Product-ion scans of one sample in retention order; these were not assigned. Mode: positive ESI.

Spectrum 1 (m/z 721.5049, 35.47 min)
strong (>30%): 184.0333 606.8350 635.7934 637.1957 661.5054 662.7402 663.5691 703.6693
medium (5-30%): 323.3297 353.1928 364.4163 405.1207 463.3344 465.3496 491.2027 565.4046 597.5807 609.5081 623.7126 678.5793 685.7481 704.6029

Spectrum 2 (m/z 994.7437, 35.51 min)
strong (>30%): 277.2750 278.1928 295.2787 296.2751 351.3275 515.5604 516.4554 517.5315 535.5374 536.5870 627.5404 628.5530 629.5573 639.4255 645.6279 646.6703 647.7133 831.5731 910.0366 923.7797 976.7505 977.7627

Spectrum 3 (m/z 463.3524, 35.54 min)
strong (>30%): 445.3525 446.2053
medium (5-30%): 154.9783 389.4374 403.3558 405.3259 407.3210 417.3921 419.3627 427.5189
weak (<5%): 195.2132 243.1295 247.1977 291.2130 349.2739 351.1044 359.4004 377.8878 382.3622 391.3759 401.3835 420.2019

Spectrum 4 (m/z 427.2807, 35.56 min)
strong (>30%): 269.1719 409.3784
medium (5-30%): 111.0371 128.9955 185.1619 217.1258 287.2649 315.2971 328.8972 343.2086 345.0880 353.4111 366.2570 367.3097 371.3278 410.3938
weak (<5%): 141.1594 295.2667 300.3228 355.4238 369.4090 385.3353

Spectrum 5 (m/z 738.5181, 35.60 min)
strong (>30%): 184.0733
medium (5-30%): 185.0770 186.0778
weak (<5%): 738.5174

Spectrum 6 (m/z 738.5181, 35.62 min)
strong (>30%): 183.9933
medium (5-30%): 184.9788 186.0883
weak (<5%): 608.5060 653.1432 678.7401 720.6188 738.5125

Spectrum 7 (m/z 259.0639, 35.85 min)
strong (>30%): 217.1282 241.0900
medium (5-30%): 110.9968 121.0157 123.0841 147.1541 149.0682 156.9857 163.1847 171.1602 175.1579 181.1615 185.2016 198.2250 199.0805 203.0562 211.1904 213.2221 218.2157 229.1543 231.1946 242.1901

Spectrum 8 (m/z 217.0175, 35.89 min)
strong (>30%): 155.0141 157.0322 199.1012
medium (5-30%): 111.0613 158.1120 173.0619 175.0635 176.0197
weak (<5%): 114.0591 115.0228 129.1448 142.9508 147.1170 159.1629 189.0836

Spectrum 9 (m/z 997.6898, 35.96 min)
strong (>30%): 685.5500 686.6179 912.5812
weak (<5%): 911.9412 940.4880 979.8245

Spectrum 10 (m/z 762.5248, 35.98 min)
strong (>30%): 183.9891
medium (5-30%): 184.9418 577.5856 677.4271 744.6691
weak (<5%): 186.0436 435.3288 498.4838 563.6871 621.6785 702.8687 703.7068 726.6442 745.6793

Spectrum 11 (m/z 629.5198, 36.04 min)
strong (>30%): 517.3969 629.5213
medium (5-30%): 431.3364 452.9747 475.3979 543.4621
weak (<5%): 128.9531 350.8707 363.2729 453.9756 461.3340 487.3968 500.4096 542.8826 555.4561 556.4688 557.4722 570.3584 614.5000

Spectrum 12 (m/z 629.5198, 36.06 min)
strong (>30%): 517.3917
medium (5-30%): 431.3003 461.4255 475.4027 487.4203 518.4880 543.4396
weak (<5%): 364.3154 432.3471 476.4796 544.5969 556.5897 570.4761 573.5157 611.5448 612.5194

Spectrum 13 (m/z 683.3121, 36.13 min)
strong (>30%): 666.4110
medium (5-30%): 429.2965 665.4321
weak (<5%): 327.3062 489.4961 620.7032 623.6385 625.5785 641.3561 647.2115

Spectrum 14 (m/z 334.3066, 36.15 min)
strong (>30%): 247.1919 248.9907 250.2169 264.1686 274.1006 278.1638 288.1974 316.3840
medium (5-30%): 101.0400 122.9587 153.0865 163.1893 165.1161 190.0960 217.1044 222.2792 247.9868 277.1674 292.1302 301.2580 304.7683 306.2656

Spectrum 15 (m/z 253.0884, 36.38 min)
strong (>30%): 193.0424 195.0703 211.0830 235.1536
medium (5-30%): 141.0729 165.1788 169.0222 178.1626 196.1835 207.2247 217.2427 236.1855
weak (<5%): 109.0878 125.0843 137.0242 138.1140 139.1503 143.1205 153.1350 177.1115 179.1638 181.1831

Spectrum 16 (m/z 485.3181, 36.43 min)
strong (>30%): 429.2555
medium (5-30%): 373.1933 425.3632 485.3196

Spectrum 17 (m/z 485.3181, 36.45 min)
strong (>30%): 429.2547
medium (5-30%): 425.3751
weak (<5%): 426.3829 430.2598 467.3863

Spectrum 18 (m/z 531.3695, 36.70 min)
strong (>30%): 488.3998 513.4924
medium (5-30%): 237.1533 270.2401 311.3329 383.2809 401.3505 410.7071 411.3775 429.4649 445.6753 449.3170 470.5311 471.4446 473.3762 487.3368 489.4534 490.2784 495.3491 496.5712 512.5172 514.4397

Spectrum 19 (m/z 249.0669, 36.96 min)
strong (>30%): 161.1170 176.1762 207.0259 231.2292
medium (5-30%): 109.1476 111.0308 133.1401 147.0958 149.0798 151.0337 163.1239 165.0742 175.1990 179.1557 189.1371 193.2031 203.1295 205.2299 213.1731 221.1697 232.1765
weak (<5%): 137.0744

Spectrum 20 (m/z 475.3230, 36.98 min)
strong (>30%): 362.1961 363.1991 418.2583 419.2618
medium (5-30%): 361.1931 475.3246
weak (<5%): 128.9535 306.1339 376.2583 417.2417

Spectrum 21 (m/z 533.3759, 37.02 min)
strong (>30%): 473.4088 515.4793
medium (5-30%): 459.4541 474.3207 475.5040 497.4438 514.5773 516.4118 524.9827
weak (<5%): 231.2404 295.2136 347.2917 405.4341 421.3417 431.2165 432.8644 447.6677 450.7035 457.2808 469.7189 487.3925 508.8398

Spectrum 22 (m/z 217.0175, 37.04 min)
strong (>30%): 155.0688 157.0572 173.0268 199.0669
medium (5-30%): 161.0949 175.0155 176.0754
weak (<5%): 83.0528 115.0451 117.0886 129.1025 133.1502 158.0944 171.0876 172.0591 189.1317 198.1072 199.8929

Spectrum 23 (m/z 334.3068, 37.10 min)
strong (>30%): 247.3012 276.1046 316.3018 317.2758 325.8610
medium (5-30%): 96.1218 98.9437 128.9781 136.9374 162.1093 181.1249 204.0992 211.2596 220.0740 250.0296 258.2064 260.2597 274.1420 288.2587 298.2590 299.1915 306.3010

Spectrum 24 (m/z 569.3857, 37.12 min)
strong (>30%): 513.4196 550.6186 551.4565 552.3632
medium (5-30%): 325.2050 399.2621 411.2941 429.3466 439.2310 469.8046 473.5338 482.1645 483.3549 484.0741 509.4936 511.3663 512.3706 525.4664 533.4161 534.2966 547.2261 560.7502

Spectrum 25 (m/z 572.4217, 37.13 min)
strong (>30%): 100.1119
medium (5-30%): 361.1925 417.2554 473.3177

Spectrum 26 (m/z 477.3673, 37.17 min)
strong (>30%): 420.3221 421.2590 459.4719 460.3043
medium (5-30%): 122.9690 151.1265 193.1015 364.2730 391.9371 393.0146 403.3905 413.3350 417.2199 419.3428 441.4034 449.5171 458.5207
weak (<5%): 313.3030 365.2446 377.4656 389.3614 446.0959

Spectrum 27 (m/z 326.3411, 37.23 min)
strong (>30%): 250.9782 298.3286 308.2623 309.1878
medium (5-30%): 111.0807 138.0994 183.0889 214.2326 241.1062 242.3032 252.0587 256.2943 266.0843 267.0781 268.1504 280.2498 282.3233 284.1710 289.3524 290.2362 291.2577 307.1135

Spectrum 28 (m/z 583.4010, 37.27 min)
strong (>30%): 522.4593 565.4951
medium (5-30%): 337.3072 365.3120 469.4134 471.5207 497.7324 506.2361 521.5696 523.5159 525.4808 539.3680 548.4399 566.5514 574.7963
weak (<5%): 422.0254 495.4218 499.1763 519.4845 540.0824 547.4867 554.3803

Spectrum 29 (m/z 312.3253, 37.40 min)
strong (>30%): 294.2378 312.3286
medium (5-30%): 101.9783 226.9615 252.1453 254.1699 276.1437 277.1614 295.2603
weak (<5%): 97.0842 116.1537 121.0389 125.1377 183.1324 232.9888 234.1862 246.2508 251.3018 257.2971 267.2671 269.7074 271.2065

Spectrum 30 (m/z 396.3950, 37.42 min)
strong (>30%): 284.3445 378.3749 379.3116
medium (5-30%): 123.0685 295.2830 310.8983 311.9810 335.1149 336.2812 337.1762 338.2307 339.3418 350.3289 360.4002 361.3297
weak (<5%): 151.0714 192.0807 221.1346 234.2672 266.1316 300.3601 380.2592

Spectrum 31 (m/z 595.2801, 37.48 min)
strong (>30%): 239.1942 322.0558 577.6459 578.4546
medium (5-30%): 510.3651 511.0533 532.5405 534.4332 535.3806 536.4243 537.4349 576.7912
weak (<5%): 257.2014 357.3104 372.2495 423.2000 465.5228 497.5117 506.9297 507.5962 513.4265 553.3360

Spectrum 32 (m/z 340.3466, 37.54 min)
strong (>30%): 305.3467 323.3627
medium (5-30%): 304.3647 322.3763
weak (<5%): 213.2365 227.1969 228.2243 241.2568 255.3002 256.2590 270.2750 284.3128 303.3532

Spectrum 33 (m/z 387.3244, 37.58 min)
strong (>30%): 201.0671
medium (5-30%): 173.1358 219.0947 369.3972
weak (<5%): 202.0367 327.3650 370.2089

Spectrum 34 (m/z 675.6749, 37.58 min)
strong (>30%): 184.0733
medium (5-30%): 128.9533 185.0774 186.0778
weak (<5%): 97.0997 124.9999 126.9874 164.9204 191.0885 290.9573 320.3497 361.2730 370.0415 416.9054 424.3176 470.4117 564.3648 569.7528 597.7283

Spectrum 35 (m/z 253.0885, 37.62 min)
strong (>30%): 193.0959 195.0930 196.1954 211.0193 235.1978
medium (5-30%): 59.0796 123.0928 137.0905 165.1850 168.9887 177.1407 178.1935 179.2200 197.1766 207.2110 217.2083 236.2764
weak (<5%): 129.1248 151.1117 157.0509 175.0760 194.1273

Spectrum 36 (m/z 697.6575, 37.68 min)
strong (>30%): 599.5428 638.4014 680.2812
medium (5-30%): 184.0039 305.2228 340.0310 384.3545 440.6540 512.3141 573.6346 577.7160 578.4962 600.5562 612.7733 613.5168 637.4871 639.5372 641.6760 654.1529 675.3907 679.1497 681.4373

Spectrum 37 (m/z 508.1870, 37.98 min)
strong (>30%): 237.0619 459.1732
medium (5-30%): 490.4814 491.4951
weak (<5%): 311.1297 489.5114

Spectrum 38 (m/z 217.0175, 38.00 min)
strong (>30%): 154.9777 157.0400 173.0209 199.1014
medium (5-30%): 89.1175 114.0695 114.9977 157.8874 161.0769 175.0317 176.0051 181.0958
weak (<5%): 109.9290 111.0899 127.9759 187.9806 189.0396 198.1365

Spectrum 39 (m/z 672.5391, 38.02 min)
strong (>30%): 475.4067 560.4200
medium (5-30%): 363.3478 501.4179 612.5566 613.4319
weak (<5%): 138.0836 476.3867 500.5114 518.3350 527.5316 556.4337 561.4644 597.5964 598.5800 654.4680 655.5522 657.6154

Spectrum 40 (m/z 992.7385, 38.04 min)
strong (>30%): 277.1701 291.2285 519.3623 521.4816 549.4581 613.5276 627.6093 631.6146 641.5640 645.6051 649.6689 975.8531
medium (5-30%): 273.1662 295.1322 351.2395 355.4129 507.4189 659.6179 663.5935 901.4965 921.7792 974.7030

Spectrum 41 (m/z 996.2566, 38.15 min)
strong (>30%): 622.2176 640.2061
medium (5-30%): 339.9605 911.4501
weak (<5%): 594.2764 621.2974 979.3431

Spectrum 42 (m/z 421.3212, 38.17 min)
strong (>30%): 85.0331 126.9826 128.0805 276.1404 277.0911 403.3392
medium (5-30%): 72.0186 86.1195 109.0336 113.1231 129.0393 261.9289 263.1218 275.1286 291.2251 294.1809 295.2466 309.1237 337.2309 361.1860 385.3116 404.3535

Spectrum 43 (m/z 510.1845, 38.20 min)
strong (>30%): 237.0794 238.0800 239.0759
medium (5-30%): 316.3487
weak (<5%): 123.1166 128.9543 235.2094 313.0955 315.3433

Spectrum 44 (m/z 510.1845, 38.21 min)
strong (>30%): 461.1373
medium (5-30%): 237.0801 239.0896 452.4000 491.5353 492.4859 493.4485
weak (<5%): 238.0600 311.2521 313.2439 449.7505 450.4515 451.4816 474.4976

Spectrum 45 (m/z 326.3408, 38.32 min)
strong (>30%): 251.0484 266.1248 308.2097 309.2022
medium (5-30%): 95.0421 122.1337 128.9361 164.1773 168.1034 175.0072 194.2195 214.0925 240.7806 244.0006 267.0356 268.1467 268.8204 270.1588 281.1519 284.3042 298.2269 310.3393

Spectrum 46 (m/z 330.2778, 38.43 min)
strong (>30%): 252.9574 270.2418 312.2820 313.1555
medium (5-30%): 123.9847 128.9295 130.0722 148.1847 159.1093 169.0358 176.8958 231.1260 238.9150 244.9724 251.8934 253.8961 267.2154 268.3061 271.2213 272.1246 295.3276 314.0539

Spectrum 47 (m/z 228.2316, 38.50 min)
strong (>30%): 128.0715 210.1837
medium (5-30%): 111.0654 126.0929 136.9689 168.0108 169.0616 175.1523 186.0967 186.9691 192.0380 211.2532
weak (<5%): 64.9737 112.0888 116.1540 123.1175 125.0768 128.9679 151.1015 154.1228 160.1943 165.1292

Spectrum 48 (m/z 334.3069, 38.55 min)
strong (>30%): 316.2272 316.9899 334.3114
medium (5-30%): 95.1222 99.0997 100.8561 123.1386 130.1042 152.0930 164.0083 180.1610 192.1394 222.1315 238.1472 247.2586 253.2718 260.3285 262.9166 291.1035 298.2816 302.1159 307.3586

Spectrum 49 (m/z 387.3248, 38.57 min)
strong (>30%): 201.0429
medium (5-30%): 172.9950 219.0620 369.2988

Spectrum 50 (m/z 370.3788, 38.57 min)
strong (>30%): 195.0360
medium (5-30%): 116.9679 268.9495 300.3263 310.9959 329.0070 352.3571
weak (<5%): 102.0914 128.9538 282.3157 353.0427

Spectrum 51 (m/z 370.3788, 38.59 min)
strong (>30%): 300.2872 329.0356 352.4088
medium (5-30%): 195.0088 282.2451 289.0843 295.1331 296.2673 311.2460 325.3707 338.2765 353.2834 354.8771
weak (<5%): 203.0494 227.0608 252.1120 292.2885 324.3737 327.0573 328.1220 335.8058 340.2103

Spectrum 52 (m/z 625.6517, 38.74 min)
strong (>30%): 312.3262 313.3295 314.3325
weak (<5%): 128.9544 164.9203 184.0730

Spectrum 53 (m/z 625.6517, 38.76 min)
strong (>30%): 312.3534 313.3321 314.3255

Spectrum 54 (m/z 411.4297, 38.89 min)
strong (>30%): 216.9870 393.2408 394.2147
medium (5-30%): 100.0704 151.1249 211.2260 239.1942 267.2838 271.1232 285.3126 315.1978 323.1711 327.0789 345.4039 351.1904 352.4099 353.2159 365.4084 369.2123 375.3025 383.1314 403.1108

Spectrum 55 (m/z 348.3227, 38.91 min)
strong (>30%): 348.3245
medium (5-30%): 128.9521 164.9217 206.9766
weak (<5%): 176.1366 222.8271 241.0497 330.2803 335.9614 338.4160

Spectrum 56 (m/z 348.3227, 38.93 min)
strong (>30%): 288.1596 330.3856 331.3648
medium (5-30%): 95.0888 122.1078 122.9621 162.0763 230.2230 261.2547 263.0272 267.1184 286.0338 287.0125 290.2620 291.0459 292.1231 303.3606 305.2248 306.2625 312.2878 320.3246 339.9453

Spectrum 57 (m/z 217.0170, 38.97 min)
strong (>30%): 155.0458 157.0829 173.0931 199.0844
medium (5-30%): 111.0964 113.9855 115.0222 128.9684 135.0827 157.9684 161.1312 175.1463 176.0415 189.1959
weak (<5%): 82.9185 108.9912 128.0551 137.0498 140.1086 188.0786 202.9108

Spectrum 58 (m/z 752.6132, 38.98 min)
strong (>30%): 171.1379 184.0733 283.2630
medium (5-30%): 185.0778 227.2009
weak (<5%): 107.8762 128.9445 233.0437 271.9525 312.8275 433.2277 453.7472 464.4209 475.2862 500.1849 658.1120

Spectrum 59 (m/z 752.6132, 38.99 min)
strong (>30%): 283.2302 441.2684
medium (5-30%): 171.0041 184.0457 227.1254 392.3506 653.4781 693.6256 694.7567 734.6359 735.6277
weak (<5%): 185.0689 294.3375 578.9520 611.5789 635.4830 650.9124 654.8202 690.6556 716.3170 721.5139 744.2493

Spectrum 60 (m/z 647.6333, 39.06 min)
strong (>30%): 184.0821 334.3940 335.3393 336.3888 629.6689
medium (5-30%): 311.3056 407.2165 473.5080 517.4579 531.5411 559.6427 563.3669 565.3947 585.5567 587.5834 588.6323 589.5491 591.5139 603.6684 611.5414 630.5557 639.5097

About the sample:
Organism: Homo sapiens
MS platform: LTQ Orbitrap Velos
Material: Calu-3 2B4 cells
Treatment: icMERS-CoV infection
Time: 0 hours
Method: lipidomics, positive mode
Project: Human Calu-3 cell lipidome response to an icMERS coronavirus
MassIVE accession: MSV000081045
